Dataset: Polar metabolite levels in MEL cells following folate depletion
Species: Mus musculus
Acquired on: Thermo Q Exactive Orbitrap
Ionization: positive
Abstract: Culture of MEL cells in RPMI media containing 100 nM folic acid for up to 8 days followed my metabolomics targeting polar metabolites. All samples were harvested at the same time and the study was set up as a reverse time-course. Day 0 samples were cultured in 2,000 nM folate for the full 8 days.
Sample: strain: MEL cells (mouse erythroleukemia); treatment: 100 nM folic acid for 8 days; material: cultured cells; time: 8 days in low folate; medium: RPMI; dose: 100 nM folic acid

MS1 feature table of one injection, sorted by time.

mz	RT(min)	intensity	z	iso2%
393.290	9.28	1.0e5	-	-
304.300	9.28	9.8e4	-	-
295.101	9.28	9.8e4	-	-
344.205	9.28	9.6e4	-	-
296.043	9.28	9.5e4	-	-
290.268	9.30	1.0e5	-	-
147.017	9.32	7.7e5	-	-
147.089	9.32	6.6e5	-	-
298.039	9.32	4.8e5	-	-
147.059	9.32	4.3e5	-	-
348.140	9.32	3.1e5	1	-
152.032	9.32	3.0e5	-	-
442.127	9.32	2.8e5	1	-
331.092	9.32	2.0e5	-	-
266.123	9.32	1.7e5	-	-
467.055	9.32	1.6e5	1	-
366.064	9.32	1.6e5	-	-
455.117	9.32	1.5e5	-	-
415.042	9.32	1.3e5	-	-
429.136	9.32	1.3e5	-	-
536.165	9.32	1.3e5	-	-
263.002	9.32	1.1e5	-	-
526.431	9.32	9.9e4	-	-
352.321	9.32	9.9e4	-	-
313.143	9.32	9.7e4	-	-
297.043	9.32	9.6e4	-	-
272.052	9.32	7.9e4	-	-
975.992	9.35	7.5e5	-	-
185.032	9.35	5.8e5	-	-
293.145	9.35	5.7e5	-	-
315.127	9.35	3.3e5	-	-
110.027	9.35	3.3e5	-	-
191.066	9.35	2.5e5	-	-
283.067	9.35	2.4e5	1	-
272.171	9.35	1.5e5	-	-
385.171	9.35	1.4e5	-	-
371.328	9.35	1.1e5	-	-
488.356	9.35	1.0e5	-	-
332.123	9.35	9.2e4	-	-
477.163	9.37	1.6e5	-	-
537.088	9.37	1.4e5	-	-
131.047	9.39	7.5e5	-	-
507.126	9.39	4.8e5	1	-
112.039	9.39	3.9e5	-	-
75.031	9.39	2.7e5	-	-
345.077	9.39	2.0e5	-	-
529.108	9.39	1.7e5	-	-
506.131	9.39	1.7e5	-	-
281.134	9.39	1.2e5	-	-
171.076	9.43	5.6e5	-	-
147.097	9.43	4.1e5	-	-
130.059	9.43	3.4e5	-	-
130.000	9.43	2.9e5	-	-
147.093	9.43	2.7e5	-	-
147.055	9.43	2.6e5	-	-
278.033	9.43	1.9e5	-	-
130.038	9.43	1.6e5	-	-
393.082	9.43	1.2e5	-	-
335.063	9.43	1.0e5	-	-
309.129	9.45	1.0e5	-	-
144.982	9.47	7.8e5	-	-
377.087	9.47	7.2e5	-	-
360.150	9.47	6.2e5	1	-
446.187	9.47	5.2e5	-	-
394.078	9.47	4.4e5	1	-
361.183	9.47	3.8e5	1	-
132.077	9.47	2.5e5	-	-
406.115	9.47	1.9e5	-	-
351.056	9.47	1.9e5	-	-
396.028	9.47	1.6e5	-	-
697.144	9.47	1.5e5	-	-
389.178	9.47	1.4e5	-	-
497.124	9.47	1.4e5	-	-
329.005	9.47	1.1e5	-	-
277.103	9.47	1.1e5	-	-
330.996	9.47	1.0e5	-	-
456.165	9.47	9.8e4	-	-
321.034	9.47	9.5e4	-	-
398.017	9.47	9.1e4	-	-
345.127	9.47	9.1e4	-	-
399.033	9.47	8.1e4	-	-
368.082	9.51	6.8e5	1	-
323.145	9.51	4.5e5	-	-
233.077	9.51	4.1e5	-	-
365.105	9.51	3.8e5	1	-
207.061	9.51	3.7e5	-	-
171.017	9.51	2.7e5	-	-
317.078	9.51	2.6e5	-	-
392.021	9.51	2.6e5	-	-
442.089	9.51	2.2e5	-	-
405.144	9.51	2.1e5	-	-
495.101	9.51	2.1e5	-	-
195.123	9.51	1.7e5	-	-
484.112	9.51	1.3e5	-	-
252.145	9.51	1.0e5	-	-
292.972	9.51	1.0e5	-	-
258.072	9.51	1.0e5	-	-
255.059	9.51	9.9e4	-	-
396.094	9.51	9.1e4	-	-
478.089	9.51	8.9e4	-	-
